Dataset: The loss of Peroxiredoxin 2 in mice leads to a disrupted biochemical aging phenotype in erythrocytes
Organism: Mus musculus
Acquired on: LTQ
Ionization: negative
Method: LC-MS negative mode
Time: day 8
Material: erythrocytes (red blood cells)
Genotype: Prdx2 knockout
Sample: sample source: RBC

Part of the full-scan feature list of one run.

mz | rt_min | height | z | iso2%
643.5 | 0.70 | 1.5e4 | - | -
694.3 | 0.70 | 1.5e4 | - | -
670.6 | 0.70 | 1.5e4 | - | -
629.3 | 0.70 | 1.5e4 | - | -
679.8 | 0.70 | 1.5e4 | - | -
749.4 | 0.70 | 1.5e4 | - | -
722.4 | 0.70 | 1.4e4 | - | -
375.9 | 0.70 | 1.4e4 | - | -
723.5 | 0.70 | 1.4e4 | 1 | -
665.7 | 0.70 | 1.4e4 | 1 | -
599.6 | 0.70 | 1.4e4 | - | -
568.8 | 0.70 | 1.4e4 | - | -
564.7 | 0.70 | 1.4e4 | - | -
509.5 | 0.70 | 1.4e4 | - | -
642.1 | 0.70 | 1.4e4 | - | -
721.4 | 0.70 | 1.4e4 | - | -
522.7 | 0.70 | 1.3e4 | - | -
232.1 | 0.71 | 1.4e5 | 1 | -
369.7 | 0.71 | 7.3e4 | 1 | -
269.1 | 0.71 | 5.5e4 | - | -
229.9 | 0.71 | 4.6e4 | - | -
372.1 | 0.71 | 4.0e4 | - | -
291.9 | 0.71 | 3.9e4 | - | -
231.1 | 0.71 | 3.6e4 | - | -
219.0 | 0.71 | 3.4e4 | - | -
252.0 | 0.71 | 3.3e4 | - | -
222.1 | 0.71 | 3.3e4 | 1 | -
276.1 | 0.71 | 3.1e4 | - | -
385.8 | 0.71 | 2.7e4 | - | -
246.9 | 0.71 | 2.5e4 | - | -
556.9 | 0.71 | 2.2e4 | - | -
394.0 | 0.71 | 2.1e4 | - | -
681.5 | 0.71 | 2.0e4 | 1 | -
659.6 | 0.71 | 2.0e4 | - | -
739.8 | 0.71 | 1.9e4 | 1 | -
770.5 | 0.71 | 1.9e4 | 1 | -
678.1 | 0.71 | 1.8e4 | - | -
455.8 | 0.71 | 1.8e4 | - | -
616.7 | 0.71 | 1.7e4 | - | -
591.5 | 0.71 | 1.6e4 | - | -
224.1 | 0.71 | 1.6e4 | - | -
246.0 | 0.71 | 1.6e4 | - | -
583.0 | 0.71 | 1.6e4 | - | -
539.8 | 0.71 | 1.5e4 | - | -
586.4 | 0.71 | 1.5e4 | - | -
679.0 | 0.71 | 1.5e4 | - | -
435.1 | 0.71 | 1.5e4 | - | -
686.4 | 0.71 | 1.4e4 | - | -
627.2 | 0.71 | 1.4e4 | - | -
653.5 | 0.71 | 1.4e4 | - | -
515.8 | 0.71 | 1.4e4 | - | -
865.0 | 0.71 | 1.4e4 | - | -
168.2 | 0.71 | 1.4e4 | - | -
617.5 | 0.71 | 1.3e4 | - | -
697.4 | 0.71 | 1.3e4 | - | -
568.4 | 0.71 | 1.3e4 | - | -
823.3 | 0.71 | 1.3e4 | - | -
186.1 | 0.71 | 1.2e6 | 1 | 3
185.3 | 0.71 | 2.7e5 | - | -
286.0 | 0.71 | 1.4e5 | - | -
373.0 | 0.71 | 9.5e4 | 1 | 12
411.0 | 0.71 | 7.4e4 | 1 | -
395.1 | 0.71 | 5.1e4 | - | -
353.8 | 0.71 | 5.1e4 | - | -
268.0 | 0.71 | 4.0e4 | - | -
284.9 | 0.71 | 2.9e4 | - | -
184.2 | 0.71 | 2.9e4 | - | -
124.1 | 0.71 | 2.9e4 | - | -
410.0 | 0.71 | 2.4e4 | - | -
553.5 | 0.71 | 2.2e4 | - | -
655.7 | 0.71 | 2.1e4 | - | -
516.8 | 0.71 | 2.1e4 | - | -
556.0 | 0.71 | 2.0e4 | - | -
329.8 | 0.71 | 1.9e4 | - | -
331.8 | 0.71 | 1.9e4 | - | -
680.4 | 0.71 | 1.8e4 | - | -
782.5 | 0.71 | 1.7e4 | - | -
862.4 | 0.71 | 1.6e4 | - | -
437.8 | 0.71 | 1.6e4 | - | -
414.0 | 0.71 | 1.5e4 | - | -
755.6 | 0.71 | 1.5e4 | - | -
866.8 | 0.71 | 1.4e4 | - | -
352.8 | 0.71 | 1.4e4 | - | -
583.7 | 0.71 | 1.4e4 | - | -
895.6 | 0.71 | 1.3e4 | - | -
641.0 | 0.71 | 1.3e4 | - | -
270.0 | 0.72 | 1.7e5 | 1 | 8
307.8 | 0.72 | 4.6e4 | - | -
456.8 | 0.72 | 2.8e4 | - | -
494.7 | 0.72 | 2.5e4 | - | -
432.9 | 0.72 | 2.5e4 | - | -
183.2 | 0.72 | 2.3e4 | - | -
594.9 | 0.72 | 2.1e4 | - | -
493.8 | 0.72 | 2.0e4 | - | -
577.7 | 0.72 | 1.9e4 | - | -
407.8 | 0.72 | 1.8e4 | - | -
817.8 | 0.72 | 1.5e4 | 1 | -
597.1 | 0.72 | 1.5e4 | - | -
611.8 | 0.72 | 1.5e4 | - | -
672.6 | 0.72 | 1.4e4 | - | -
569.8 | 0.72 | 1.4e4 | - | -
778.5 | 0.73 | 1.8e4 | - | -
283.2 | 0.73 | 1.8e4 | - | -
510.9 | 0.73 | 1.4e4 | - | -
107.0 | 0.75 | 1.2e5 | - | -
122.2 | 0.75 | 2.4e4 | - | -
149.1 | 0.75 | 1.6e4 | - | -
151.0 | 0.76 | 2.9e5 | - | -
173.1 | 0.76 | 3.4e4 | - | -
154.1 | 0.76 | 1.4e4 | - | -
152.9 | 0.76 | 1.3e4 | - | -
306.1 | 0.77 | 3.7e5 | 1 | 5
355.1 | 0.77 | 4.7e4 | 1 | 7
344.1 | 0.77 | 2.6e4 | - | -
328.1 | 0.77 | 2.6e4 | - | -
130.2 | 0.77 | 2.0e4 | - | -
346.1 | 0.80 | 2.5e4 | - | -
228.0 | 0.82 | 3.4e4 | - | -
113.1 | 0.83 | 1.4e4 | - | -
341.1 | 0.87 | 4.2e4 | 1 | 5
288.1 | 0.90 | 2.3e4 | 1 | -
263.9 | 0.95 | 1.5e4 | 1 | 5
150.3 | 0.99 | 1.3e4 | - | -
151.1 | 1.11 | 3.3e5 | 1 | 5
302.9 | 1.11 | 1.3e4 | 1 | 17
168.0 | 1.23 | 7.7e4 | 1 | -
455.0 | 1.23 | 3.1e4 | 1 | 11
229.8 | 1.23 | 1.5e4 | - | -
135.1 | 1.25 | 3.6e4 | - | -
661.9 | 1.33 | 6.9e5 | 1 | 6
218.1 | 1.39 | 3.6e4 | 1 | -
133.2 | 1.40 | 7.4e5 | 1 | -
179.0 | 1.40 | 2.0e4 | 1 | -
194.8 | 1.41 | 3.8e4 | 1 | -
138.1 | 1.53 | 5.3e4 | - | -
121.1 | 1.65 | 4.0e4 | - | -
435.1 | 1.81 | 3.3e4 | 1 | 11
240.1 | 1.88 | 1.8e4 | - | -
172.2 | 1.89 | 5.4e5 | 1 | 1
233.8 | 1.89 | 2.4e4 | 1 | -
345.0 | 1.89 | 1.4e4 | 1 | 3
171.2 | 1.90 | 2.9e4 | - | -
434.9 | 1.93 | 2.0e4 | 1 | 7
208.2 | 2.15 | 1.8e6 | 1 | 2
417.0 | 2.15 | 2.6e5 | 1 | 5
625.7 | 2.15 | 6.0e4 | 1 | 9
416.3 | 2.15 | 5.9e4 | - | -
254.0 | 2.15 | 5.5e4 | - | -
624.9 | 2.16 | 1.5e4 | - | -
253.4 | 2.16 | 1.4e4 | - | -
359.1 | 2.23 | 2.1e4 | 1 | 5
115.2 | 2.56 | 2.0e4 | - | -
213.0 | 2.88 | 3.2e4 | - | -
274.9 | 2.88 | 1.8e4 | 1 | -
245.9 | 2.89 | 1.5e4 | 1 | 7
281.8 | 2.89 | 1.3e4 | - | -
198.1 | 2.90 | 2.4e6 | 1 | 30
396.8 | 2.90 | 1.3e5 | 1 | -
259.6 | 2.90 | 9.9e4 | 1 | -
398.8 | 2.90 | 8.5e4 | 1 | 15
243.8 | 2.90 | 3.7e4 | 1 | -
261.7 | 2.90 | 3.3e4 | 1 | -
258.9 | 2.90 | 2.5e4 | - | -
419.1 | 2.90 | 1.3e4 | 1 | -
122.9 | 2.91 | 1.2e5 | - | -
226.1 | 3.10 | 1.8e4 | - | -
303.7 | 3.13 | 1.9e4 | - | -
488.7 | 3.13 | 1.6e4 | 1 | 3
242.0 | 3.13 | 4.1e5 | 1 | -
244.0 | 3.13 | 3.8e5 | 1 | 1
486.7 | 3.13 | 2.4e4 | 1 | -
305.6 | 3.13 | 2.2e4 | 1 | -
484.6 | 3.13 | 1.8e4 | - | -
462.2 | 3.16 | 1.4e4 | 1 | 15
106.5 | 3.66 | 1.9e4 | - | -
143.2 | 3.67 | 2.4e4 | - | -
281.2 | 3.83 | 1.4e4 | - | -
150.1 | 3.96 | 1.4e4 | - | -
158.3 | 4.06 | 3.4e6 | 1 | 1
157.5 | 4.06 | 6.3e5 | - | -
204.1 | 4.06 | 2.4e4 | 1 | 8
219.1 | 4.06 | 1.6e4 | - | -
314.8 | 4.06 | 1.4e4 | - | -
156.5 | 4.07 | 6.5e4 | - | -
219.9 | 4.07 | 1.6e4 | - | -
143.2 | 4.11 | 1.0e5 | 1 | -
106.5 | 4.22 | 2.4e4 | - | -
229.0 | 4.39 | 2.6e4 | 1 | -
512.2 | 4.39 | 1.6e4 | 1 | 9
106.5 | 4.47 | 2.5e4 | - | -
106.4 | 4.54 | 2.4e4 | - | -
211.1 | 4.61 | 1.9e4 | 1 | -
157.2 | 4.62 | 8.4e4 | - | -
293.1 | 4.65 | 2.3e5 | 1 | 3
243.2 | 4.69 | 3.1e5 | 1 | 2
305.1 | 4.75 | 4.2e4 | 1 | 3
424.8 | 4.80 | 4.7e4 | 1 | -
362.9 | 4.80 | 2.2e4 | 1 | -
311.1 | 4.81 | 2.6e4 | 1 | -
299.2 | 4.84 | 2.2e4 | 1 | -
